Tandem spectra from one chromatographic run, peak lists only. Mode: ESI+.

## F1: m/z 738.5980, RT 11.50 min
- TOP (> 60 %): 670.611
- HIGH (25–60 %): 671.610
- MID (5–25 %): 672.601 184.074 146.982 681.446 557.444
- LOW (≤ 5 %): 535.460 682.425 670.456 735.465 536.483 367.218 237.222 421.223 671.451

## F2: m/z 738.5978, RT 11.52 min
- TOP (> 60 %): 670.609
- HIGH (25–60 %): 671.614
- MID (5–25 %): 146.978 184.075 670.493 672.612 557.459 682.464 535.475
- LOW (≤ 5 %): 671.374 671.515 673.637 681.427 367.246 683.458 337.208 421.231 670.427 212.200 601.571 494.273

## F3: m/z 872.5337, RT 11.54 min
- TOP (> 60 %): 804.548 146.982 621.484
- HIGH (25–60 %): 745.473 805.559 622.489
- MID (5–25 %): 746.478 599.507 806.540 600.500 226.952 747.478 623.492 164.992 804.408 158.964
- LOW (≤ 5 %): 621.375 746.372 745.347 670.610 313.274 806.424 147.985 805.377 807.563 802.537 745.251 465.231 463.222 868.667 624.484 619.463

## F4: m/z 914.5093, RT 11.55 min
- TOP (> 60 %): 778.535
- HIGH (25–60 %): 719.464 146.981 779.539 595.465
- MID (5–25 %): 226.950 596.468 720.462 780.545 573.489 574.474 158.962 721.458
- LOW (≤ 5 %): 780.475 597.486 778.323 804.542 780.435 596.398 644.591 164.988 780.273 502.297 782.545 147.986 805.533 148.989 184.063 846.459 575.502

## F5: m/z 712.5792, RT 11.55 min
- TOP (> 60 %): 644.595
- HIGH (25–60 %): 645.591
- MID (5–25 %): 646.608
- LOW (≤ 5 %): 644.410 647.595 255.137

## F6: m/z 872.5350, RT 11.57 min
- TOP (> 60 %): 804.548 146.981 621.482 745.478
- HIGH (25–60 %): 805.551 622.483
- MID (5–25 %): 746.481 599.501 806.535 164.988 623.492 600.511 747.487 804.383
- LOW (≤ 5 %): 745.335 158.969 621.288 147.986 805.371 747.409 670.626 621.356 313.276 600.436 463.196 146.940 465.227 226.947 623.421 298.160 184.062

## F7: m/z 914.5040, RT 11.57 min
- TOP (> 60 %): 778.532
- HIGH (25–60 %): 146.980 595.465 719.452 779.534
- MID (5–25 %): 720.460 226.947 596.474 780.527 595.404 573.473 574.495 778.391 158.965 597.485
- LOW (≤ 5 %): 644.582 780.467 721.455 294.930 804.530 719.327 164.997 846.502 595.353 721.504 596.382 805.563 720.391 804.580 782.566 781.559 294.897 781.496 847.558 158.940 720.329

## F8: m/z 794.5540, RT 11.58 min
- TOP (> 60 %): 184.072 146.980
- MID (5–25 %): 595.468 621.481 778.538 599.497 596.465 719.465 609.484 573.490 746.481 745.485 622.477 611.503 164.981 779.533 792.539 465.231 733.474 720.459 542.491 725.563 587.505 185.074 574.505 623.461
- LOW (≤ 5 %): 148.984 721.433 610.497 147.989 622.437 543.485 721.491 779.449 621.384 95.084

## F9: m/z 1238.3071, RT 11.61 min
- TOP (> 60 %): 778.543 804.548
- HIGH (25–60 %): 779.533 805.556 804.498
- MID (5–25 %): 719.454 780.539 745.488 595.471 804.435 779.463 146.984 778.442 621.483 846.514 872.513 778.389 873.541 766.530 847.526 720.427 746.477 828.505 805.460 806.514 806.561 783.561 914.524 721.477 771.493 596.464 831.558 754.547 752.558 807.554 647.501

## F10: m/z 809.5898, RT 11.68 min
- TOP (> 60 %): 184.073
- HIGH (25–60 %): 146.982
- MID (5–25 %): 622.490 623.492 805.555 746.479 600.509 747.482 185.077 806.562
- LOW (≤ 5 %): 624.500 621.490 670.605 147.983 601.497 599.508 807.553 622.375 164.992

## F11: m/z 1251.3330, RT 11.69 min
- TOP (> 60 %): 804.556 778.532
- HIGH (25–60 %): 805.552 779.541
- MID (5–25 %): 872.532 846.524 873.552 780.522 806.547 830.563 846.481 872.476 745.459 806.495 847.514 778.419 780.561 781.557 804.372 719.471 940.529 766.537 914.515 752.484 830.519
- LOW (≤ 5 %): 779.374 873.413 838.582

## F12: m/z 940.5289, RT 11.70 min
- TOP (> 60 %): 804.549 621.483 146.984
- HIGH (25–60 %): 745.478 805.557 622.491 746.477
- MID (5–25 %): 806.553 599.504 778.532 804.404 623.502 747.495 621.387 623.458 600.504
- LOW (≤ 5 %): 226.948 747.411 806.460 147.987 805.378 596.467 748.492 779.569 164.987 601.492 807.566 622.331 621.334 595.476 600.469 526.329 599.362 148.978 804.156 806.286

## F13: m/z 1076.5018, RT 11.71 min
- TOP (> 60 %): 804.551
- HIGH (25–60 %): 805.568
- MID (5–25 %): 778.541 745.486 806.568 146.981 621.483 745.430 622.499 872.554 746.469 746.503 779.517 778.450 805.425 226.949
- LOW (≤ 5 %): 745.333 872.476 766.569 621.358 599.501 747.438 806.464 719.438 807.526 146.949 940.527 600.508 873.545 95.050 466.142 585.464 647.510 768.549 790.458 644.618

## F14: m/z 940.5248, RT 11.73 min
- TOP (> 60 %): 804.551
- HIGH (25–60 %): 621.484 745.479 146.981 805.558
- MID (5–25 %): 622.480 746.494 806.569 599.498 600.492 623.469 745.370 622.414 747.484 226.950 623.509
- LOW (≤ 5 %): 164.994 313.274 778.521 441.245 779.534 745.311 595.467 748.492 121.103 830.550 746.322 807.548 109.105 597.475 719.465 804.249 494.262 872.526

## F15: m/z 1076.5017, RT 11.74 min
- TOP (> 60 %): 804.549
- HIGH (25–60 %): 805.561
- MID (5–25 %): 745.473 746.469 146.984 621.463 779.530 778.541 622.480 806.553 778.465 806.478 872.489 599.491
- LOW (≤ 5 %): 720.430 226.960 830.530 805.441 806.398 595.484 807.528 600.476

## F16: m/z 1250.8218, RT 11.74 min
- TOP (> 60 %): 804.546 778.538
- HIGH (25–60 %): 805.569 779.541
- MID (5–25 %): 872.540 806.558 804.387 745.450 719.459 780.552 805.445 846.514 830.549 847.518 780.505 746.501 778.380 848.530 720.432 802.545 851.568 778.429 752.478 779.401 755.489 746.439 146.974 782.535 780.462 806.465
- LOW (≤ 5 %): 805.308 846.452 873.533

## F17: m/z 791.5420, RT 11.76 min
- TOP (> 60 %): 184.071 146.982 778.532
- HIGH (25–60 %): 719.457 779.538 745.472 621.483 733.471 595.464 609.484
- MID (5–25 %): 622.488 746.478 725.572 599.504 725.536 720.440 734.477 596.477 607.464 780.536 573.487 610.486 778.363 164.993 782.566 782.532 588.512 587.497 721.448 783.570 746.400 574.471 597.483 185.075 595.406 600.501

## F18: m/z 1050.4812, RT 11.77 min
- TOP (> 60 %): 778.532
- HIGH (25–60 %): 779.537
- MID (5–25 %): 719.458 780.540 595.475 804.550 146.980 720.438 781.547 846.495 779.460 745.476 805.565 778.385 164.994 780.479 805.507 597.477 621.494
- LOW (≤ 5 %): 778.329 804.494 847.495 596.460 226.949 246.178 779.409 573.484 806.557 574.479 848.492

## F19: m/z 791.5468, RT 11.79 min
- TOP (> 60 %): 184.073 778.536 146.983
- HIGH (25–60 %): 719.468 745.476 779.542 621.483 595.468
- MID (5–25 %): 746.483 609.483 733.475 720.466 782.571 622.481 780.553 596.467 725.565 610.490 734.487 607.461 611.508 573.503 587.505 599.506 747.480 185.078 734.444 600.496
- LOW (≤ 5 %): 522.288 666.496 782.436 782.483 574.494 667.483 779.323 588.515

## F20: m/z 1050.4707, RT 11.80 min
- TOP (> 60 %): 778.537
- HIGH (25–60 %): 779.542 719.475 780.534
- MID (5–25 %): 719.402 595.461 720.475 146.984 804.573 596.467 804.536 776.528 621.472 719.349 574.497 595.411 846.564 806.564 421.237
- LOW (≤ 5 %): 805.555 226.953 805.505

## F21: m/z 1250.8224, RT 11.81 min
- TOP (> 60 %): 804.556 778.539
- HIGH (25–60 %): 805.557 779.540
- MID (5–25 %): 806.571 873.559 779.485 780.543 745.479 846.528 805.465 872.518 719.474 806.515 746.474 830.529 847.536 804.312
- LOW (≤ 5 %): 778.392 779.367 745.443 846.456 766.546 740.514 720.467 831.562 621.478 780.417 767.565 872.471 848.543 872.355 754.544 792.557 828.551

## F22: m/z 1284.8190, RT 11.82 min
- TOP (> 60 %): 804.558 778.543
- HIGH (25–60 %): 805.558 779.535
- MID (5–25 %): 806.562 830.559 872.520 873.514 831.564 846.536 720.455 780.511 804.429 184.077 779.409 783.569 806.448 847.511 874.543 872.316 745.467 782.568 832.584 914.485 766.546 671.641

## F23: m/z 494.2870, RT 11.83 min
- TOP (> 60 %): 494.280
- MID (5–25 %): 492.248 492.279
- LOW (≤ 5 %): 359.208

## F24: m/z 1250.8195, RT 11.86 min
- TOP (> 60 %): 804.546 778.533
- HIGH (25–60 %): 779.530 805.550
- MID (5–25 %): 806.553 778.432 872.547 872.513 830.562 804.406 846.527 780.493 805.464 745.477 783.585 746.475 873.520 780.587 847.470 780.542 804.338
- LOW (≤ 5 %): 847.553 778.358 719.444 805.283 804.218 830.523 771.227 828.559 832.614 766.541 725.402 746.433 771.508

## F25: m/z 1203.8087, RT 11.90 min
- TOP (> 60 %): 804.547 778.536
- HIGH (25–60 %): 805.532 779.535
- MID (5–25 %): 806.565 830.549 745.487 782.577 780.528 806.493 831.520 872.478 792.557 778.393 831.571 720.460 719.453 752.508 767.543 740.513 768.530 872.545 781.535 779.360 804.358
- LOW (≤ 5 %): 846.480 746.482 752.548 200.956 756.532 595.464 494.292 719.350 778.318 746.445 779.290

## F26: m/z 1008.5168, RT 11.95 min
- TOP (> 60 %): 804.550
- HIGH (25–60 %): 805.559 745.480
- MID (5–25 %): 146.982 746.492 621.471 806.581 806.536 622.474 805.421 747.484 778.528 599.495
- LOW (≤ 5 %): 623.498 872.551 807.564 779.517 600.514 719.476 595.484 621.390 313.273 184.077 792.553 766.521 771.468 720.437 873.529 805.324 872.490 226.947 873.581 831.602 720.486 599.409 153.120

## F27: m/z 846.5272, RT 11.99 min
- TOP (> 60 %): 778.536 146.983
- HIGH (25–60 %): 719.460 595.464 779.537 720.465 596.472
- MID (5–25 %): 573.491 780.549 597.483 574.501 778.390
- LOW (≤ 5 %): 721.475 164.990 782.572 721.440 599.504 778.328 596.385 719.313 782.493 723.494 478.338 595.320 781.562 441.236 781.514 465.243

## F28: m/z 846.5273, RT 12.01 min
- TOP (> 60 %): 778.540 146.983
- HIGH (25–60 %): 595.470 719.464 779.540 720.468 596.475
- MID (5–25 %): 573.491 780.550 574.496 597.493 778.402 721.478 164.995
- LOW (≤ 5 %): 723.485 782.564 722.469 780.460 599.509 575.491 463.226 781.540 719.294 574.443 465.234 147.988 721.394

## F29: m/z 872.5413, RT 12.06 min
- TOP (> 60 %): 804.556 621.490 146.983 745.481
- HIGH (25–60 %): 805.562 622.491
- MID (5–25 %): 746.484 599.497 806.563 745.380 623.498 747.488 600.514
- LOW (≤ 5 %): 805.406 313.276 807.548 804.349 747.406 184.075 621.270

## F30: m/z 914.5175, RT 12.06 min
- TOP (> 60 %): 778.539 779.545 146.982
- HIGH (25–60 %): 719.461 595.470
- MID (5–25 %): 720.467 596.483 780.546 596.450 164.994 719.378 573.484 574.474 573.443 779.442 778.385 721.451 782.562 597.477
- LOW (≤ 5 %): 720.343 719.334 719.281 596.387 830.564 847.543 573.393 441.244 621.500 648.509 647.530 575.500 846.510 522.296 804.533 781.540 778.236

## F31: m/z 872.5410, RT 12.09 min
- TOP (> 60 %): 804.557 621.486 146.982 745.483
- HIGH (25–60 %): 805.555 622.482 746.479
- MID (5–25 %): 599.506 806.554 747.481 623.492 600.511
- LOW (≤ 5 %): 164.991 147.988 313.271 601.511 622.374 441.241 184.068 745.296 745.256

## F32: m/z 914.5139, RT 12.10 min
- TOP (> 60 %): 778.539
- HIGH (25–60 %): 146.983 779.547 595.473 719.458
- MID (5–25 %): 596.475 720.462 780.549 573.487 782.577 146.948 779.451 597.475 721.502 574.508 719.327
- LOW (≤ 5 %): 722.477 778.349 573.438 595.369 781.470 723.476 781.573 599.488 779.397 621.538 147.988 720.365 597.410 843.588 721.425 767.523 780.423 783.581 522.298 725.521

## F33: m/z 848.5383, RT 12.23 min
- TOP (> 60 %): 780.551 146.982
- HIGH (25–60 %): 721.479 597.483 781.554 778.536 782.561 722.480
- MID (5–25 %): 595.469 598.488 719.459 575.502 779.544 723.490 599.496 596.473 720.464 783.565 576.500 573.487 164.992
- LOW (≤ 5 %): 226.950 577.511 467.255 574.490 600.502 754.531 724.494 804.562 599.425

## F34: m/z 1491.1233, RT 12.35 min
- TOP (> 60 %): 184.074
- HIGH (25–60 %): 732.548 758.568 1491.133
- MID (5–25 %): 733.557 759.568 780.543 734.568 760.577 756.551 1489.102 758.450 1488.111 185.078
- LOW (≤ 5 %): 746.580 757.560 761.587 754.542 781.560 734.522 782.567 732.419 772.578 730.561 755.544 747.577 730.529 783.584

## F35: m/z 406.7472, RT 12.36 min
- TOP (> 60 %): 335.165
- HIGH (25–60 %): 184.073 163.016 333.151 189.007 355.192 124.999
- MID (5–25 %): 353.177 327.162 203.019 336.162 351.161 334.161 354.191 181.028 337.172 174.990 225.045 191.004 307.137 331.135 256.007 199.025 333.101 186.997 255.057 229.052 170.990 213.042 325.146 281.090 241.063 185.006 329.175 201.002 227.040

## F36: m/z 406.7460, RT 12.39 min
- TOP (> 60 %): 335.167
- HIGH (25–60 %): 163.015 333.156 184.074 355.189
- MID (5–25 %): 189.009 353.174 327.161 181.028 124.998 336.171 334.163 337.172 351.162 337.196 311.191 329.187 255.073 199.027 331.216 191.004 331.132 203.021 171.022 311.164 256.004 243.062 185.010 227.038 325.137 183.029 347.184 240.101 352.163 215.035 307.138

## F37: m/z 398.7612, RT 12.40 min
- TOP (> 60 %): 337.202
- HIGH (25–60 %): 339.219
- MID (5–25 %): 319.193 338.206 357.231 355.215 163.016 184.073 331.214 311.187 125.000 335.183 340.226 317.172 216.978 329.192
- LOW (≤ 5 %): 321.210 313.200 360.217 181.025 320.193 319.144 258.037 356.220 318.185 332.198 341.207 336.189 362.218 133.974 255.999

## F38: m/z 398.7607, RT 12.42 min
- TOP (> 60 %): 337.203
- HIGH (25–60 %): 339.218
- MID (5–25 %): 338.207 319.191 163.018 331.217 311.190 355.209 184.074 335.188 125.000 357.230 317.179 329.194 313.203 216.979 340.223 360.218 181.028
- LOW (≤ 5 %): 320.198 256.001 321.202 341.191 356.217 358.237 341.220 151.982 258.045 95.088 339.153 332.215

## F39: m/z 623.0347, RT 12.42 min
- TOP (> 60 %): 623.032 540.006
- HIGH (25–60 %): 477.987 558.018 455.992 475.995
- MID (5–25 %): 393.970 413.977 351.956 541.011 415.966 457.984 289.940 331.957 125.992 352.941 267.950 184.073 329.962 539.864 311.923 287.946 395.972 250.909 274.934 540.964
- LOW (≤ 5 %): 478.986 248.986 208.971 290.932 542.003 370.957 391.975 354.945 204.972 247.930

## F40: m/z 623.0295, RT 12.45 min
- TOP (> 60 %): 540.007 623.036
- HIGH (25–60 %): 477.989 558.014
- MID (5–25 %): 475.991 393.970 413.976 455.990 331.957 415.977 541.007 290.927 351.957 291.941 287.946 391.979 352.941 269.940 125.990 289.943 309.953
- LOW (≤ 5 %): 373.954 353.956 329.965 333.952 292.928 204.969 559.010 478.981 395.959 354.940 475.924 247.931 416.962 411.989 274.930

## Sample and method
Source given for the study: animalia
Instrument: maXis
Preparation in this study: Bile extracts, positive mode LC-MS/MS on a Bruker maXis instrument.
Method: positive mode LC-MS/MS, maXis
Material: bile
Dataset: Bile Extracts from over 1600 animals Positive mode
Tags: Bile Acids, Animals, Bile Salts
